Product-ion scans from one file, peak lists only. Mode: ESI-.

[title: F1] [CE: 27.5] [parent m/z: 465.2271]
Ion m/z	I %
59.0125	2.00
78.9577	56.79
96.9684	7.50
152.9949	100.00
171.0056	4.90
297.2339	2.50

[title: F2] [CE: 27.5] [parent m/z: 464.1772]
Ion m/z	I %
59.0125	32.50
61.9870	100.00
71.0126	4.80
85.0281	3.40
101.0232	3.10
173.0442	3.50
191.0551	6.20
315.1805	3.00
331.2495	2.80
332.2519	4.20

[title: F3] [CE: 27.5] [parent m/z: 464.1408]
Ion m/z	I %
59.0125	8.40
61.9870	100.00
71.0125	4.80
75.0074	5.60
89.0230	3.40
101.0232	2.70
119.0340	2.20
191.0554	10.70

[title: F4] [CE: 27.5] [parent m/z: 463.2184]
Ion m/z	I %
59.0125	11.00
155.1068	32.91
199.0969	25.81
209.1177	100.00
227.1284	14.50
253.0927	11.90
255.0296	6.90
271.0249	9.60
300.0277	8.90
331.1403	9.10

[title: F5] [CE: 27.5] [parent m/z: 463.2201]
Ion m/z	I %
59.0125	8.30
71.0125	6.70
101.0233	6.80
155.1069	30.69
199.0970	16.50
209.1178	100.00
227.1285	14.90
253.0927	13.40
300.0275	9.90
331.1391	7.40

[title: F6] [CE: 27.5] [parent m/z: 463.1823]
Ion m/z	I %
73.0281	3.00
137.0962	6.90
155.1068	100.00
156.1102	5.80
199.0969	60.40
200.1005	2.90
209.1177	8.30
227.1277	2.30
331.1394	22.50
463.1814	18.80

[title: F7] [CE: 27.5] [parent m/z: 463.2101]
Ion m/z	I %
78.9577	56.98
96.9684	6.30
109.9997	3.30
139.0028	2.80
152.9949	100.00
153.0175	12.00
154.0218	3.40
161.0234	3.60
171.0058	4.90
463.2098	8.10

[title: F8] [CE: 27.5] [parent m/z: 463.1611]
Ion m/z	I %
59.0125	49.80
78.9578	42.80
109.0284	37.70
142.9977	18.80
152.9949	74.90
154.9976	100.00
173.0083	34.50
373.1290	34.91
433.1501	24.50
463.1593	85.60

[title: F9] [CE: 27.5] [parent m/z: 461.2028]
Ion m/z	I %
59.0125	100.00
153.1276	4.80
197.1176	9.30
257.0814	2.90

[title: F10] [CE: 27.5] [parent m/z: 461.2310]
Ion m/z	I %
59.0125	6.70
78.9577	9.20
110.9842	7.10
153.0184	27.00
185.0213	7.10
195.1382	10.00
223.1333	7.40
293.2121	100.00
294.2157	10.20
461.2318	18.60

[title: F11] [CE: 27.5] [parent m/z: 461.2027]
Ion m/z	I %
59.0125	17.30
97.0283	7.00
109.0648	29.49
152.9949	6.70
163.1119	16.50
207.1020	100.00
208.1051	7.00
225.1128	63.09
253.0926	18.20
461.2029	52.39

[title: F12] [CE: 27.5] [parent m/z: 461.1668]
Ion m/z	I %
59.0125	12.20
71.0125	3.50
89.0231	5.80
149.0446	17.10
153.0912	100.00
154.0947	4.80
162.0550	3.60
197.0813	47.90
329.1229	34.20
461.1649	35.50

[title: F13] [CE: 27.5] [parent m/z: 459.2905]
Ion m/z	I %
107.0491	28.91
163.1120	100.00
164.1154	5.30
283.1704	26.00
284.1735	2.70
295.1703	13.79
459.2904	64.99

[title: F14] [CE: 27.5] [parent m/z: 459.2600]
Ion m/z	I %
59.0125	100.00
71.0125	8.00
73.0283	2.20
85.0282	3.70
101.0232	4.30
113.0233	7.60
161.0445	3.20
327.2180	4.60
399.2390	5.60
417.2501	2.40

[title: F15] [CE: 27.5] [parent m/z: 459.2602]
Ion m/z	I %
59.0125	100.00
71.0125	9.40
85.0282	4.10
89.0232	3.90
101.0232	5.70
113.0232	3.90
161.0446	2.70
327.2176	4.60
399.2387	3.80
417.2496	4.50

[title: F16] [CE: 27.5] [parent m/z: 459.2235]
Ion m/z	I %
57.0332	99.51
59.0125	100.00
71.0126	14.20
85.0283	7.20
99.0440	91.89
101.0232	26.10
113.0232	6.90
125.0233	29.59
161.0443	5.50
315.1811	11.60

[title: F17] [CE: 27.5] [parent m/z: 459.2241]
Ion m/z	I %
57.0333	100.00
59.0126	83.11
71.0127	12.40
85.0283	6.20
99.0440	84.08
101.0233	23.71
113.0233	5.20
125.0235	29.10
161.0448	5.50
315.1819	8.90

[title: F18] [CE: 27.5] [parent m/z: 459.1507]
Ion m/z	I %
59.0125	15.91
71.0125	4.50
83.0490	3.20
93.0333	5.00
101.0231	3.70
121.0649	6.70
165.0548	100.00
166.0582	5.00
327.1084	12.81
459.1445	4.10

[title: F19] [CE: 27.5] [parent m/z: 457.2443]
Ion m/z	I %
59.0125	100.00
71.0125	15.50
73.0281	5.30
85.0282	5.20
89.0232	10.70
101.0232	8.50
113.0233	9.60
119.0340	4.90
191.0555	4.20
397.2234	3.30

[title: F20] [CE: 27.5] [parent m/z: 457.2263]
Ion m/z	I %
99.9246	4.60
100.9323	2.10
115.9196	100.00
116.9197	5.60
116.9275	6.30
172.9539	6.30
457.2259	5.10

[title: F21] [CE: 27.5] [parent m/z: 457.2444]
Ion m/z	I %
59.0125	100.00
71.0125	35.50
73.0282	43.31
83.0126	12.30
89.0232	16.89
101.0233	44.09
113.0234	16.50
119.0339	7.80
161.0447	13.50
415.2336	8.10

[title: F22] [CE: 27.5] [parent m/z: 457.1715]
Ion m/z	I %
59.0125	66.02
71.0125	51.22
73.0282	44.09
89.0232	45.19
99.0076	51.71
101.0232	36.30
125.0234	23.60
148.0520	68.70
233.0662	100.00
293.0878	45.70

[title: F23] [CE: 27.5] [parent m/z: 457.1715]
Ion m/z	I %
59.0125	100.00
71.0125	11.10
73.0282	6.40
89.0232	6.10
101.0233	7.00
135.0444	5.20
163.0392	43.51
178.0627	37.89
191.0556	10.60
193.0863	65.38

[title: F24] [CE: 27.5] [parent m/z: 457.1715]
Ion m/z	I %
59.0125	100.00
71.0125	48.71
73.0282	45.09
89.0232	45.29
99.0076	96.39
101.0232	28.91
113.0233	17.60
149.0446	58.89
187.0756	22.60
191.0554	43.51

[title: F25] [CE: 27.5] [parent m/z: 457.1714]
Ion m/z	I %
59.0125	64.50
71.0126	46.00
89.0233	39.40
101.0233	27.39
113.0233	16.70
119.0347	15.80
119.0492	58.89
148.0397	16.80
163.0392	45.70
457.1721	100.00

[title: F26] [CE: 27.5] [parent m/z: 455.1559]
Ion m/z	I %
57.0332	90.19
59.0125	100.00
71.0125	4.80
81.0333	3.40
99.0440	85.99
100.0471	2.70
101.0232	16.50
113.0235	2.70
125.0234	31.91
149.0444	2.60

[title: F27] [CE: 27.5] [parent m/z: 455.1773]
Ion m/z	I %
59.0125	40.41
71.0125	40.41
73.0282	15.50
89.0232	70.51
99.0076	39.21
101.0232	18.80
131.0340	10.70
149.0446	22.30
191.0553	10.10
455.1769	100.00

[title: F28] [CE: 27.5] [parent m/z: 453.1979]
Ion m/z	I %
59.0125	100.00
71.0125	46.29
73.0282	34.01
89.0233	38.89
101.0232	44.31
149.0446	17.60
187.0758	20.10
202.0629	23.40
231.1022	58.69
411.1660	59.08

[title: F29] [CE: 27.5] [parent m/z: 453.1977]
Ion m/z	I %
59.0125	100.00
71.0125	50.00
73.0282	31.59
89.0232	42.31
101.0232	50.10
149.0447	21.70
187.0756	22.60
231.1023	49.39
393.1779	20.80
411.1652	44.51

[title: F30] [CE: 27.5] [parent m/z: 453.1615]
Ion m/z	I %
59.0125	29.39
71.0125	9.20
73.0282	8.40
89.0232	26.61
101.0232	6.10
131.0339	8.00
149.0446	100.00
150.0480	2.90
235.1183	21.90
277.1290	4.20

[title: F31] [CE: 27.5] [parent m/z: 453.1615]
Ion m/z	I %
59.0125	22.80
71.0125	13.60
89.0232	14.40
111.0804	82.32
149.0445	21.40
173.0811	100.00
305.1244	16.70
321.1187	14.50
321.1555	38.40
453.1555	33.91

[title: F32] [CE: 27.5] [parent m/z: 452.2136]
Ion m/z	I %
59.0125	75.88
60.0159	10.50
61.0167	7.10
61.9870	100.00
71.0124	5.60
89.0231	5.10
101.0232	5.20
111.0805	11.30
173.0811	12.30
291.1076	4.70

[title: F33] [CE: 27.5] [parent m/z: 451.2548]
Ion m/z	I %
59.0125	100.00
71.0125	6.70
73.0282	2.50
85.0282	2.90
89.0231	2.60
101.0232	5.40
113.0233	2.40
161.0445	3.70
191.0555	2.50
391.2341	6.30

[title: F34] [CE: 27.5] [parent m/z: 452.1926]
Ion m/z	I %
59.0125	6.50
73.0281	2.20
101.0231	3.10
102.0548	52.78
128.0342	45.80
134.0365	2.60
146.0448	100.00
147.0485	3.20
151.0391	2.30
452.1922	9.90

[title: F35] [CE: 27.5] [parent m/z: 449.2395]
Ion m/z	I %
59.0125	100.00
71.0126	5.50
89.0233	8.20
101.0232	3.90
113.0232	2.80
119.0341	4.60
161.0448	2.30
275.0931	2.30
389.2182	4.40

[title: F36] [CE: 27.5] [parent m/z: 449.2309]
Ion m/z	I %
59.0125	4.80
78.9578	71.92
93.0334	2.90
96.9684	6.80
152.9949	100.00
171.0056	2.30
173.0446	4.90
191.0553	2.80
275.0919	3.10
449.2303	20.10

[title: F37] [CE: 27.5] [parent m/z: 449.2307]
Ion m/z	I %
78.9577	49.19
96.9684	6.10
152.9948	100.00
171.0055	4.30
449.2305	11.20

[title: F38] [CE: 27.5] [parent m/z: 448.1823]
Ion m/z	I %
59.0125	22.60
61.9870	100.00
71.0126	3.90
89.0231	4.50
101.0231	2.80
187.0755	6.00
191.0554	4.30
202.0628	2.10
231.1021	3.50
275.0925	14.10

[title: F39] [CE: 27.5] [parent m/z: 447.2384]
Ion m/z	I %
59.0125	20.40
78.9577	14.29
117.0335	16.10
119.0491	47.51
145.0286	100.00
152.9948	19.30
161.0237	14.20
163.0392	41.99
301.2021	19.60
447.2389	59.81

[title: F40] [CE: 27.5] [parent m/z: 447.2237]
Ion m/z	I %
59.0125	100.00
71.0125	30.20
89.0231	32.10
101.0232	18.40
113.0233	14.00
119.0339	13.60
161.0448	13.60
179.0555	10.20
191.0553	20.50
411.1660	10.50

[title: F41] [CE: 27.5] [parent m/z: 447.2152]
Ion m/z	I %
78.9577	53.32
96.9684	5.70
150.9793	2.00
152.9949	100.00
171.0056	4.40
447.2152	10.50

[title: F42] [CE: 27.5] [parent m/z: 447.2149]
Ion m/z	I %
59.0125	3.80
78.9578	53.91
96.9685	6.60
152.9951	100.00
171.0058	4.30
447.2154	9.60

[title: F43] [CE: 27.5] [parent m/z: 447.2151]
Ion m/z	I %
59.0125	3.90
78.9577	56.69
96.9685	6.70
152.9949	100.00
153.9982	2.00
171.0058	4.90
447.2152	7.90

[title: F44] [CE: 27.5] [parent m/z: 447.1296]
Ion m/z	I %
59.0124	3.80
91.0177	16.30
108.0206	21.20
109.0287	4.60
123.0079	6.20
135.0079	14.40
152.0107	18.10
243.0660	100.00
244.0694	7.90
447.1308	3.30

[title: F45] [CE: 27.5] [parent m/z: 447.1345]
Ion m/z	I %
59.0126	8.60
62.9626	1.50
78.9578	41.31
96.9683	2.70
149.0001	18.20
152.9949	3.60
179.0109	2.80
205.1597	1.80
431.1034	2.60
447.1346	100.00

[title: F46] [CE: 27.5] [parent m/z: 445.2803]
Ion m/z	I %
59.0125	100.00
61.9869	5.70
78.9578	8.20
89.0233	6.00
101.0232	3.50
121.0283	4.70
152.9949	9.90
209.1172	3.50
293.2127	34.79
294.2162	4.20

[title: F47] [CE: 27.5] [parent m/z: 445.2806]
Ion m/z	I %
59.0125	100.00
61.9870	2.50
71.0123	4.00
89.0234	3.20
113.0963	5.10
121.0278	2.60
152.9953	3.20
209.1177	4.00
293.2122	49.10
294.2151	5.50

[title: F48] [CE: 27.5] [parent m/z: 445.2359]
Ion m/z	I %
59.0125	2.10
78.9577	6.20
110.9842	4.10
185.0213	4.70
277.2171	100.00
278.2204	11.00
445.2361	5.30

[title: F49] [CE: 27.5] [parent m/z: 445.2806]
Ion m/z	I %
59.0125	100.00
78.9578	3.40
91.0390	2.60
152.9950	6.10
311.2227	12.60

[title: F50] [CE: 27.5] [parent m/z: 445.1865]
Ion m/z	I %
59.0125	100.00
78.9577	23.50
96.9684	3.10
121.0284	6.40
152.9949	45.41
173.0600	8.80
313.1441	6.90
343.1552	3.40
385.1651	8.00
445.1876	19.40

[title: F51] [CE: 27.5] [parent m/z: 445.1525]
Ion m/z	I %
59.0125	61.18
71.0125	20.20
89.0232	23.10
101.0233	18.99
111.0804	46.61
119.0340	16.80
157.0304	12.50
173.0811	15.60
179.0551	8.20
445.1524	100.00

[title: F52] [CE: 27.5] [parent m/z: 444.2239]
Ion m/z	I %
99.0076	39.31
114.0913	12.00
115.0753	100.00
129.0546	12.20
156.1021	22.71
158.1178	29.30
171.0654	12.00
196.0972	13.31
214.1079	17.30
312.1817	38.89

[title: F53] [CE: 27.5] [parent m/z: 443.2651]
Ion m/z	I %
59.0125	100.00
309.2073	3.50

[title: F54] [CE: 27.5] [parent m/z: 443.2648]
Ion m/z	I %
59.0125	100.00
291.1966	10.90
309.2071	3.20

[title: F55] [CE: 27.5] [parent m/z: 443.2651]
Ion m/z	I %
59.0125	100.00
61.9870	5.90
271.0262	2.20
291.1969	2.50
299.0197	3.90
309.2066	4.40
314.0438	4.50

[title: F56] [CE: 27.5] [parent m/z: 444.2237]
Ion m/z	I %
59.0125	15.41
99.0076	24.60
111.0441	31.69
115.0753	20.70
127.0754	29.20
129.0548	9.90
156.1021	62.30
158.1177	100.00
171.0653	10.60
312.1816	87.50

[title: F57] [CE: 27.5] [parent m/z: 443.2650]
Ion m/z	I %
59.0125	100.00
197.1176	2.60
291.1963	2.40
309.2070	5.80

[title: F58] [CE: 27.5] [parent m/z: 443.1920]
Ion m/z	I %
59.0125	72.22
71.0125	48.51
73.0282	7.90
83.0125	8.30
85.0282	17.40
89.0232	25.90
101.0232	31.49
113.0232	15.00
119.0340	10.60
443.1920	100.00

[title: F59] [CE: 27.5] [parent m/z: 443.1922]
Ion m/z	I %
59.0125	14.90
71.0126	11.00
73.0282	1.40
83.0127	1.20
85.0283	3.70
89.0232	9.10
101.0232	10.10
113.0234	4.90
119.0340	5.30
443.1920	100.00

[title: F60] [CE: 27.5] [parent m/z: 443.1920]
Ion m/z	I %
59.0125	34.40
71.0125	29.39
73.0283	5.90
83.0126	4.40
85.0282	10.40
89.0232	21.50
101.0232	25.00
113.0234	10.60
119.0340	8.90
443.1917	100.00

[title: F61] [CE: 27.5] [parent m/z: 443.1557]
Ion m/z	I %
59.0125	50.78
71.0125	20.40
89.0232	12.81
101.0231	14.20
120.9954	100.00
160.0157	22.80
175.0393	28.20
249.1129	12.60
269.1030	12.60
443.1541	32.10

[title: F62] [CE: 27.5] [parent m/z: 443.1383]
Ion m/z	I %
59.0126	7.00
71.0126	3.50
73.9818	2.00
74.9897	54.10
120.9955	100.00
136.9905	41.99
181.1231	3.70
225.1128	3.20
311.1500	3.20

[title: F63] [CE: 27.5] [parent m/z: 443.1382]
Ion m/z	I %
59.0125	6.10
74.9895	2.30
120.9954	100.00
134.0363	2.40
149.0595	3.80

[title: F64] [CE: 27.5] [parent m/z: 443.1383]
Ion m/z	I %
59.0125	4.90
120.9954	100.00
134.0366	2.30

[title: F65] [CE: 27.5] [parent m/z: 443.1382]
Ion m/z	I %
59.0126	10.90
71.0126	3.60
74.9898	2.50
101.0233	3.60
120.9955	100.00
149.0446	2.30
160.0157	2.70
175.0393	4.00
249.1133	2.60
269.1028	2.40

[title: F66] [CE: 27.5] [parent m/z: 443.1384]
Ion m/z	I %
59.0125	25.29
71.0125	7.80
89.0233	5.30
101.0232	5.10
105.0182	20.10
109.0283	6.90
120.9954	100.00
134.0363	12.40
179.1071	5.60
311.1134	9.60

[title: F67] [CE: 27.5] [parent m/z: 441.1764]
Ion m/z	I %
59.0125	100.00
71.0125	58.11
89.0231	56.49
101.0232	36.60
113.0232	20.61
119.0339	26.29
139.0755	16.80
330.1317	28.59
331.1393	16.39
441.1764	97.41

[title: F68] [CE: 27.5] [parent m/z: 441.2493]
Ion m/z	I %
59.0125	100.00
289.1814	4.60
307.1912	4.90

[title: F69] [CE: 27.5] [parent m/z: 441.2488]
Ion m/z	I %
59.0125	100.00
289.1823	2.70
307.1910	3.70

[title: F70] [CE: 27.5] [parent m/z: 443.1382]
Ion m/z	I %
59.0125	8.90
71.0126	3.60
74.9897	28.59
120.9954	100.00
136.9904	23.50
158.1178	4.80
181.1228	5.90
225.1128	4.70
311.1500	3.00
312.1820	4.80

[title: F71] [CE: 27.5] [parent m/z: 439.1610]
Ion m/z	I %
59.0125	10.60
133.0285	15.60
134.0364	56.88
135.0447	10.90
137.0233	14.20
177.0186	33.91
178.0264	100.00
179.0336	9.20
275.0924	30.30
307.1186	21.70

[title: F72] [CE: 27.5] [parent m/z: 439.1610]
Ion m/z	I %
133.0285	77.88
134.0364	76.22
135.0445	22.20
137.0234	32.79
177.0186	100.00
178.0263	96.68
179.0340	17.60
231.1022	15.70
275.0926	81.98
307.1185	23.60

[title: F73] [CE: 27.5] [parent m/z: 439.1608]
Ion m/z	I %
97.0646	6.10
133.0286	4.50
134.0363	100.00
135.0448	7.80
177.0184	6.60
178.0263	19.40
231.1017	3.60
275.0923	5.10
307.1185	85.69
308.1219	7.80

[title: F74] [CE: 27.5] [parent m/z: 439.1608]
Ion m/z	I %
133.0285	23.30
134.0363	100.00
135.0446	16.89
137.0234	13.10
177.0186	32.40
178.0263	33.01
179.0337	6.30
275.0927	26.29
307.1187	70.51
308.1214	7.50

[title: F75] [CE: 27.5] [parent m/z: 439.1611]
Ion m/z	I %
133.0286	21.11
134.0364	60.11
135.0449	10.00
137.0236	15.80
177.0186	30.10
178.0264	100.00
179.0333	10.70
231.1023	7.50
275.0928	29.30
307.1184	16.20

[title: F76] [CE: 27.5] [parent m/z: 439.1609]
Ion m/z	I %
97.0646	5.80
133.0284	4.60
134.0363	100.00
135.0449	9.10
177.0185	6.80
178.0263	19.80
231.1026	4.30
275.0927	6.60
307.1186	72.31
308.1221	6.50

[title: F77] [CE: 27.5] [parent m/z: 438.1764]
Ion m/z	I %
59.0125	5.50
71.0125	6.70
88.0391	37.79
115.0026	12.30
132.0292	100.00
149.0446	14.40
187.0756	5.10
275.0925	5.80
307.1184	5.90
438.1765	17.90

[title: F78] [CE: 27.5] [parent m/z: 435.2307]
Ion m/z	I %
59.0125	77.49
61.9870	21.50
78.9578	53.91
85.0570	10.00
152.9949	100.00
156.1509	12.00
229.0606	10.20
368.0190	11.40
412.2408	11.20

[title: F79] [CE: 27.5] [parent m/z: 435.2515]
Ion m/z	I %
78.9577	49.39
96.9684	6.70
152.9948	100.00
171.0054	4.60
435.2516	7.00

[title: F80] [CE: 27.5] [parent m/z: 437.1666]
Ion m/z	I %
57.0333	2.90
83.0491	6.30
111.0805	62.50
112.0839	2.00
129.0908	3.10
173.0812	100.00
174.0846	4.70
305.1244	30.59
306.1282	2.10
437.1660	28.91

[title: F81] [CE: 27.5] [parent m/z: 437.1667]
Ion m/z	I %
57.0332	3.00
83.0490	5.20
111.0805	64.11
129.0913	2.70
138.0551	3.10
173.0812	100.00
174.0847	4.60
201.1126	5.10
305.1241	25.29
437.1660	19.30

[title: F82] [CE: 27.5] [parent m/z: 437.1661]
Ion m/z	I %
57.0332	4.00
83.0490	9.40
109.0647	2.30
111.0804	76.51
112.0838	2.50
129.0911	4.10
173.0811	100.00
174.0844	4.70
305.1241	27.49
437.1661	26.39

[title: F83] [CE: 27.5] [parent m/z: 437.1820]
Ion m/z	I %
137.0236	17.60
165.0185	100.00
179.0343	59.18
180.0420	63.82
194.0578	12.30
195.0657	76.22
225.0766	58.69
359.1139	27.10
374.1370	13.31
389.1608	74.90

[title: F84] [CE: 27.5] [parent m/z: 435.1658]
Ion m/z	I %
59.0125	100.00
71.0126	6.40
137.0234	7.10
165.0185	42.80
179.0345	10.90
180.0420	24.80
195.0656	35.01
209.0813	6.50
210.0528	5.90
225.0765	26.29

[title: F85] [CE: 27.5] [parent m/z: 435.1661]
Ion m/z	I %
59.0125	37.11
137.0235	14.00
165.0184	100.00
179.0342	41.41
180.0419	63.18
194.0578	17.00
195.0656	85.60
209.0813	16.80
225.0763	57.81
387.1449	24.90

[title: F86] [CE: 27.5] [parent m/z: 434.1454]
Ion m/z	I %
59.0125	7.70
133.0285	24.90
134.0363	44.41
135.0447	7.00
137.0233	11.30
162.0314	23.80
177.0186	31.69
178.0262	24.00
231.1022	17.70
275.0925	100.00

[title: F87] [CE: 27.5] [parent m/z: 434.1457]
Ion m/z	I %
59.0125	29.59
103.0389	50.39
133.0285	8.30
134.0363	15.10
135.0446	6.80
178.0262	7.10
231.1022	25.49
275.0926	100.00
276.0957	8.10
302.1034	34.01

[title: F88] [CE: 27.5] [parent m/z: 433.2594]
Ion m/z	I %
59.0125	4.30
117.0335	15.41
119.0491	25.29
145.0285	100.00
146.0318	4.70
163.0392	17.90
287.2229	8.00
401.1609	2.20
433.2593	35.79

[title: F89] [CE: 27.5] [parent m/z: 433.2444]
Ion m/z	I %
59.0125	100.00
71.0126	6.10
73.0283	2.60
85.0283	3.00
89.0234	3.50
101.0233	5.30
113.0234	3.30
161.0450	3.30
301.2004	2.80
373.2235	4.70

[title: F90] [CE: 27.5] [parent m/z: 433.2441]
Ion m/z	I %
59.0125	100.00
71.0125	44.70
85.0282	6.70
89.0232	60.69
101.0232	26.61
113.0233	18.90
119.0339	25.90
161.0446	7.90
179.0554	27.49
433.2440	58.20

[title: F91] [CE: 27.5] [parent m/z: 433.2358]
Ion m/z	I %
78.9577	50.78
96.9684	6.10
152.9949	100.00
171.0054	3.80
433.2360	5.60

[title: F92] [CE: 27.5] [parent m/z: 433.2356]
Ion m/z	I %
59.0125	2.70
78.9577	69.29
96.9684	6.40
152.9948	100.00
153.9985	2.00
171.0058	2.60
433.2358	11.90

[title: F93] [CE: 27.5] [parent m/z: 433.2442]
Ion m/z	I %
59.0125	100.00
71.0125	46.61
85.0283	8.70
89.0231	59.08
101.0232	27.39
113.0233	19.80
119.0339	23.60
179.0553	19.80
271.1913	18.90
433.2438	76.42

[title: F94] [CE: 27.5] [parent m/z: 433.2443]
Ion m/z	I %
59.0125	100.00
71.0125	4.10
89.0232	3.20
101.0233	3.00
271.0247	2.30
275.0923	2.60
300.0276	4.60

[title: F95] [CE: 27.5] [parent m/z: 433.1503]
Ion m/z	I %
59.0125	100.00
95.0127	10.50
139.0027	10.60
193.0499	12.20
301.2017	28.39
358.1057	9.40
373.1299	42.09
403.1456	15.80
418.1267	18.20
433.1504	92.29

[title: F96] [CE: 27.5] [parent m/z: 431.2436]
Ion m/z	I %
59.0125	5.70
78.9578	2.30
117.0336	17.80
119.0492	25.49
145.0286	100.00
146.0319	4.80
152.9951	3.30
163.0393	20.30
285.2071	8.10
431.2435	28.81

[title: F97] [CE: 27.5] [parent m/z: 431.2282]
Ion m/z	I %
59.0125	100.00
71.0125	32.20
85.0282	6.90
89.0232	35.50
101.0232	17.70
113.0233	12.40
119.0339	15.50
161.0447	5.90
179.0552	10.20
431.2291	14.60

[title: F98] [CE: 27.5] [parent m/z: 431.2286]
Ion m/z	I %
59.0125	100.00
71.0125	12.30
85.0282	5.50
89.0231	6.10
101.0232	10.20
113.0233	5.40
161.0446	7.50
187.0756	5.80
231.0658	4.60
371.2073	12.90

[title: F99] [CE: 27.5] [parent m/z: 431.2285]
Ion m/z	I %
59.0125	100.00
71.0125	12.10
85.0282	3.80
89.0232	8.40
101.0233	7.10
113.0233	4.60
119.0340	3.30
195.1383	10.10
269.1758	8.20
431.2298	8.10

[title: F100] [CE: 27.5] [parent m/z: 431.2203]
Ion m/z	I %
78.9578	53.08
96.9685	6.90
152.9950	100.00
171.0055	3.90
431.2204	4.60

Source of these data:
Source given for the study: Liriodendron chinense
MS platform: Q Exactive
Data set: Reference metabolome of Liriodendron chinense, several tissues, redundant spectra removed
